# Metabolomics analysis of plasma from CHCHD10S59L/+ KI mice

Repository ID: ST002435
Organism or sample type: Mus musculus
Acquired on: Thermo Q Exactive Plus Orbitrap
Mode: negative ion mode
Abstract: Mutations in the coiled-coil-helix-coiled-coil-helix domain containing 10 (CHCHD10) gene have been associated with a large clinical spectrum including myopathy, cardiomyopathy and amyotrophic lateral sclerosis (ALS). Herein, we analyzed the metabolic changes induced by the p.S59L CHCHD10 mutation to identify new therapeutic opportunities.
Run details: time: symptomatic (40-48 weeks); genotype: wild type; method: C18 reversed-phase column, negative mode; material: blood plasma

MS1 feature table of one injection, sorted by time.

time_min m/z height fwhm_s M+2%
0.84 291.989 2.5e5 2 -
0.84 444.961 2.4e5 2 -
0.84 372.021 2.3e5 2 -
0.84 125.035 1.8e5 3 -
0.84 190.928 1.8e5 5 -
0.84 299.098 1.7e5 3 -
0.84 480.019 7.9e5 4 -
0.84 307.115 7.9e5 3 -
0.84 376.973 5.2e5 2 -
0.84 227.077 4.4e5 3 -
0.84 115.039 4.2e5 4 -
0.84 189.087 3.1e5 3 -
0.84 495.993 2.9e5 4 -
0.84 267.073 2.4e5 5 -
0.84 460.935 2.4e5 2 -
0.84 482.128 2.2e5 2 -
0.85 293.012 1.0e6 2 -
0.85 308.986 7.8e5 3 -
0.85 299.118 4.1e5 4 -
0.85 410.036 3.9e5 4 -
0.85 341.109 2.8e5 4 -
0.85 316.983 2.3e5 2 -
0.85 200.890 2.3e5 4 -
0.85 133.013 2.2e5 4 -
0.85 387.995 2.1e5 2 -
0.85 159.029 1.8e5 3 -
0.85 585.962 1.7e5 4 -
0.85 373.992 1.7e5 4 -
0.85 99.007 7.4e5 5 -
0.85 414.140 5.8e5 2 -
0.85 240.998 5.6e5 3 -
0.85 117.018 3.9e5 5 -
0.85 107.034 3.6e5 2 -
0.85 421.024 3.0e5 2 -
0.85 457.954 2.5e5 3 -
0.85 441.980 2.4e5 4 -
0.85 129.018 2.2e5 5 -
0.86 114.030 1.1e6 3 -
0.86 261.023 8.7e5 3 -
0.86 418.000 3.3e5 2 -
0.86 374.032 2.9e5 3 -
0.86 339.141 2.8e5 3 -
0.86 103.039 2.7e5 6 -
0.86 434.013 2.4e5 4 -
0.86 411.115 2.1e5 2 -
0.86 147.029 2.0e5 4 -
0.86 405.051 2.0e5 2 -
0.86 286.023 1.7e5 2 -
0.86 323.038 1.7e5 2 -
0.86 419.998 1.7e5 4 -
0.86 75.007 1.1e6 4 -
0.86 334.039 5.7e5 2 -
0.86 160.061 5.3e5 3 -
0.86 97.003 4.3e5 3 -
0.86 231.967 2.7e5 5 -
0.86 402.063 2.5e5 2 -
0.86 280.104 2.5e5 2 -
0.86 418.038 2.4e5 3 -
0.86 253.057 7.8e5 3 -
0.86 387.115 7.6e5 4 -
0.86 331.014 4.8e5 2 -
0.86 244.963 4.6e5 3 -
0.86 332.029 3.4e5 3 -
0.86 263.039 2.4e5 3 -
0.86 414.976 2.3e5 2 -
0.86 357.975 2.1e5 2 -
0.86 141.018 1.9e5 5 -
0.86 399.001 1.9e5 1 -
0.86 265.038 1.8e5 1 -
0.86 136.006 1.8e5 2 -
0.87 305.961 8.6e5 2 -
0.87 169.985 8.0e5 3 -
0.87 346.988 7.6e5 2 -
0.87 289.987 6.6e5 2 -
0.87 309.032 6.3e5 2 -
0.87 350.013 6.1e5 2 -
0.87 253.948 4.8e5 2 -
0.87 389.134 4.2e5 2 -
0.87 321.936 4.2e5 4 -
0.87 362.962 3.9e5 2 -
0.87 312.094 3.9e5 3 -
0.87 294.120 3.3e5 2 -
0.87 389.923 2.9e5 3 -
0.87 279.027 2.7e5 3 -
0.87 454.975 2.6e5 2 -
0.87 470.949 2.3e5 2 -
0.87 363.010 2.3e5 2 -
0.87 104.927 2.3e5 5 -
0.87 455.103 1.9e5 4 -
0.87 196.072 1.7e5 2 -
0.87 386.988 1.7e5 2 -
0.87 99.924 1.1e6 3 -
0.87 287.050 8.3e5 2 -
0.87 103.919 6.8e5 5 -
0.87 171.945 6.6e5 5 -
0.87 325.006 5.5e5 2 -
0.87 315.094 5.2e5 3 -
0.87 432.993 4.4e5 2 -
0.87 285.096 3.4e5 4 -
0.87 373.949 3.1e5 2 -
0.87 91.002 3.1e5 2 -
0.87 231.955 2.7e5 2 -
0.87 144.066 2.6e5 2 -
0.87 270.092 2.3e5 4 -
0.87 385.967 2.2e5 2 -
0.87 163.017 2.2e5 2 -
0.87 345.961 2.2e5 5 -
0.87 340.980 2.0e5 1 -
0.88 68.994 9.4e5 5 -
0.88 132.922 7.2e5 3 -
0.88 207.051 5.4e5 5 -
0.88 203.017 4.7e5 2 -
0.88 215.991 3.5e5 3 -
0.88 303.024 3.2e5 2 -
0.88 265.045 3.2e5 3 -
0.88 140.980 3.0e5 2 -
0.88 175.047 3.0e5 3 -
0.88 347.031 2.7e5 2 -
0.88 271.948 2.7e5 2 -
0.88 407.940 2.0e5 5 -
0.88 186.957 1.9e5 1 -
0.88 391.967 5.2e5 2 -
0.88 274.105 3.8e5 2 -
0.88 271.068 2.4e5 3 -
0.88 90.932 2.3e5 2 -
0.88 192.928 2.2e5 6 -
0.88 266.089 2.2e5 2 -
0.88 233.955 2.0e5 2 -
0.88 287.923 1.7e5 2 -
0.89 118.926 9.9e5 4 -
0.89 230.947 2.5e5 2 -
0.89 261.979 2.2e5 4 -
0.89 344.984 2.0e5 1 -
0.89 185.056 1.7e5 2 -
0.89 255.072 1.1e6 1 -
0.89 235.926 1.0e6 2 -
0.89 207.931 7.6e5 2 -
0.89 113.925 7.5e5 2 -
0.89 270.901 6.7e5 1 -
0.89 354.073 6.3e5 1 -
0.89 232.944 6.1e5 1 -
0.89 273.972 5.7e5 1 -
0.89 289.945 5.6e5 1 -
0.89 285.083 5.4e5 1 -
0.89 254.927 5.3e5 1 -
0.89 282.919 5.0e5 1 -
0.89 267.963 4.3e5 2 -
0.89 255.014 4.3e5 1 -
0.89 248.919 4.2e5 1 -
0.89 424.032 4.1e5 1 -
0.89 223.046 2.8e5 4 -
0.89 338.888 2.6e5 1 -
0.89 137.033 2.6e5 1 -
0.89 354.862 2.4e5 1 -
0.89 175.024 2.0e5 4 -
0.89 100.925 2.0e5 3 -
0.89 311.928 2.0e5 1 -
0.89 409.904 1.7e5 1 -
0.90 396.992 8.8e5 1 -
0.90 209.066 8.4e5 1 -
0.90 241.892 7.8e5 1 -
0.90 380.896 4.6e5 1 -
0.90 230.007 4.6e5 2 -
0.90 324.094 3.9e5 2 -
0.90 236.887 3.7e5 1 -
0.90 103.002 3.3e5 1 -
0.90 371.948 3.1e5 1 -
0.90 243.966 3.0e5 2 -
0.90 412.966 2.8e5 1 -
0.90 182.012 2.5e5 2 -
0.90 163.024 2.5e5 4 -
0.90 387.923 2.3e5 1 -
0.90 402.878 2.3e5 1 -
0.90 254.989 2.2e5 2 -
0.90 190.965 2.0e5 2 -
0.90 252.862 1.8e5 1 -
0.90 198.917 1.0e6 1 -
0.90 336.888 9.2e5 1 -
0.90 352.862 8.6e5 1 -
0.90 330.880 8.1e5 1 -
0.90 102.956 7.7e5 1 -
0.90 285.990 7.3e5 2 -
0.90 256.060 6.8e5 1 -
0.90 365.921 6.8e5 1 -
0.90 267.945 5.9e5 1 -
0.90 231.863 5.2e5 1 -
0.90 313.950 4.9e5 1 -
0.90 383.967 4.6e5 1 -
0.90 333.060 4.5e5 1 -
0.90 225.897 4.4e5 1 -
0.90 98.973 3.9e5 1 -
0.90 158.925 3.6e5 1 -
0.90 178.884 3.4e5 1 -
0.90 197.895 3.0e5 1 -
0.90 118.930 2.5e5 1 -
0.90 434.865 2.4e5 1 -
0.90 190.861 2.4e5 1 -
0.90 176.056 2.3e5 2 -
0.90 197.902 2.0e5 1 -
0.90 181.965 1.9e5 1 -
0.90 224.978 1.7e5 1 -
0.90 199.969 1.0e6 1 -
0.90 305.918 9.2e5 1 -
0.90 274.888 8.0e5 1 -
0.90 319.812 6.8e5 1 -
0.90 172.899 6.2e5 1 -
0.90 290.862 5.7e5 1 -
0.90 212.886 5.6e5 1 -
0.90 261.806 5.0e5 1 -
0.90 228.861 4.7e5 1 -
0.90 188.866 4.4e5 1 -
0.90 189.988 4.3e5 2 -
0.90 256.895 4.3e5 1 -
0.90 136.917 4.1e5 1 -
0.90 292.073 3.6e5 2 -
0.90 174.886 3.3e5 1 -
0.90 353.037 3.0e5 1 -
0.90 258.892 2.7e5 1 -
0.90 219.867 2.4e5 3 -
0.90 241.794 2.1e5 1 -
0.90 211.970 2.1e5 1 -
0.90 368.836 1.8e5 1 -
0.90 193.013 1.8e5 1 -
0.90 289.924 1.7e5 1 -
0.91 134.942 1.0e6 4 -
0.91 168.857 3.3e5 1 -
0.91 255.060 3.0e5 3 -
0.91 150.885 2.7e5 1 -
0.91 289.033 2.6e5 4 -
0.91 287.927 2.5e5 3 -
0.91 225.828 2.3e5 1 -
0.91 271.034 2.2e5 2 -
0.91 166.860 1.9e5 2 -
0.91 171.006 5.5e5 2 -
0.92 278.055 3.6e5 2 -
0.93 162.835 2.6e5 7 -
0.93 112.895 3.4e5 4 -
0.93 431.143 1.7e5 1 -
0.94 339.932 5.6e5 2 -
0.94 171.077 4.9e5 2 -
0.94 295.006 4.3e5 2 -
0.94 375.909 4.2e5 2 -
0.94 351.001 3.9e5 1 -
0.94 314.993 3.9e5 2 -
0.94 216.064 3.8e5 2 -
0.94 289.000 3.4e5 2 -
0.94 273.026 3.4e5 1 -
0.94 341.929 2.6e5 1 -
0.94 197.056 1.8e5 2 -
0.94 344.937 1.8e5 1 -
0.94 321.966 9.7e5 4 32
0.94 335.027 7.0e5 1 -
0.94 176.935 5.4e5 1 -
0.94 216.928 4.3e5 1 -
0.94 196.895 4.2e5 1 -
0.94 310.982 3.6e5 2 -
0.94 377.907 3.5e5 2 -
0.94 158.846 3.3e5 7 -
0.94 439.087 2.8e5 4 -
0.94 308.099 2.2e5 2 -
0.95 154.868 7.3e5 12 -
0.95 229.012 6.3e5 6 -
0.95 156.865 3.7e5 11 -
0.96 197.735 2.1e5 5 -
0.96 202.802 4.0e5 6 -
0.96 82.971 1.7e5 5 -
0.96 134.852 1.7e5 1 -
0.97 197.022 6.0e5 11 -
0.97 208.811 2.3e5 5 -
0.97 240.761 1.9e5 3 -
0.98 211.805 1.1e6 6 -
0.98 102.018 3.6e5 6 -
0.98 170.847 2.4e5 5 -
0.98 253.784 1.8e5 7 -
0.98 199.019 2.5e5 4 -
0.99 176.836 9.1e5 8 -
0.99 213.802 2.5e5 7 -
0.99 249.789 2.4e5 8 -
0.99 138.889 8.3e5 7 -
0.99 173.842 4.0e5 7 -
1.00 289.703 5.1e5 4 -
1.00 237.765 3.9e5 8 -
1.00 161.841 3.0e5 15 -
1.00 80.973 2.6e5 9 -
1.00 251.787 3.7e5 9 -
1.00 152.871 3.6e5 7 -
1.00 210.808 2.2e5 7 -
1.00 206.788 2.1e5 5 -
1.00 283.710 5.5e5 5 -
1.00 99.924 5.3e5 3 -
1.00 151.873 2.7e5 9 -
1.00 197.880 1.7e5 6 -
1.01 175.839 4.4e5 7 -
1.02 526.474 1.9e5 3 -
1.02 474.535 3.0e5 5 -
1.02 163.839 2.5e5 11 -
1.03 478.530 9.0e5 7 -
1.03 476.533 6.5e5 6 -
1.03 118.898 2.3e5 2 -
1.03 520.482 2.0e5 4 -
1.03 480.527 8.0e5 5 -
1.03 482.524 4.4e5 6 -
1.03 522.479 3.5e5 3 -
1.03 524.477 3.3e5 5 -
1.03 138.895 2.5e5 7 -
1.03 484.521 1.9e5 4 -
1.04 146.081 2.4e5 2 -
1.04 115.002 1.8e5 6 -
1.05 457.600 2.6e5 5 -
1.05 118.898 2.4e5 2 -
1.05 440.571 1.9e5 5 -
1.05 162.834 1.8e5 6 -
1.05 169.833 1.8e5 10 -
1.06 462.556 4.8e5 6 -
1.06 460.559 4.2e5 5 -
1.06 418.683 3.7e5 8 -
1.06 464.629 2.4e5 7 -
1.06 462.632 2.2e5 5 -
1.06 180.859 1.7e5 10 -
1.06 165.843 4.3e5 14 -
1.06 168.831 4.0e5 14 -
1.06 211.830 2.9e5 10 -
1.06 144.869 2.3e5 10 -
1.06 146.866 2.3e5 9 -
1.07 146.081 2.8e5 3 -
1.07 459.598 2.0e5 5 -
1.07 466.626 1.9e5 5 -
1.08 161.045 4.9e5 4 -
1.08 161.856 1.9e5 10 -
1.08 154.898 4.5e5 10 -
1.09 159.859 1.0e6 10 -
1.09 420.680 4.1e5 7 -
1.09 422.600 2.9e5 6 -
1.09 455.603 2.3e5 4 -
1.09 339.686 2.2e5 10 -
1.09 304.707 4.7e5 6 -
1.09 203.844 4.0e5 14 -
1.09 173.056 3.9e5 7 -
1.09 191.019 3.7e5 7 -
1.09 177.844 9.6e5 15 -
1.09 179.841 9.1e5 15 35
1.09 420.603 7.5e5 7 -
1.09 118.926 4.7e5 4 -
1.09 341.683 4.3e5 8 -
1.09 464.553 3.6e5 6 -
1.09 156.895 3.5e5 11 -
1.09 342.681 2.2e5 6 -
1.09 159.844 2.1e5 15 -
1.09 271.739 1.9e5 5 -
1.10 416.609 1.0e6 6 -
1.10 125.872 9.2e5 11 -
1.10 127.869 6.7e5 10 -
1.10 189.870 5.1e5 8 -
1.10 343.681 3.0e5 8 -
1.10 416.686 2.1e5 8 -
1.10 99.924 6.4e5 4 -
1.10 306.704 3.7e5 5 -
1.10 316.733 3.4e5 4 -
1.10 141.867 3.1e5 10 -
1.10 370.676 2.5e5 5 -
1.10 234.820 2.3e5 6 -
1.10 221.902 1.7e5 9 -
1.11 166.835 7.2e5 14 -
1.11 314.736 5.3e5 6 -
1.11 312.739 4.5e5 6 -
1.11 340.684 2.5e5 7 -
1.11 213.873 2.2e5 9 -
1.11 140.985 1.9e5 8 -
1.11 94.924 1.0e6 3 -
1.11 219.862 4.3e5 7 -
1.11 196.842 2.2e5 4 -
1.11 143.864 1.9e5 9 -
1.11 131.045 1.8e5 5 -
1.12 187.873 8.2e5 8 -
1.12 324.765 3.8e5 5 -
1.12 230.052 2.9e5 5 -
1.12 314.711 2.1e5 8 -
1.12 124.990 1.1e6 8 -
1.12 315.042 9.9e5 23 -
1.12 413.650 8.8e5 5 -
1.12 438.574 5.9e5 10 -
1.12 415.647 5.2e5 7 -
1.12 414.612 4.7e5 5 -
1.12 302.710 3.6e5 6 -
1.12 409.656 3.4e5 6 -
1.12 303.921 2.9e5 6 -
1.12 355.911 2.2e5 4 -
1.13 411.653 7.4e5 6 -
1.13 184.072 3.4e5 5 -
1.13 368.679 3.2e5 4 -
1.13 353.914 2.4e5 3 -
1.13 88.039 2.4e5 4 -
1.13 174.886 2.2e5 5 -
1.13 422.677 2.2e5 8 -
1.13 279.767 2.0e5 9 -
1.13 120.898 1.9e5 4 -
1.13 417.644 1.9e5 7 -
1.13 319.934 1.0e6 4 -
1.13 243.790 7.6e5 5 -
1.13 99.924 6.9e5 1 -
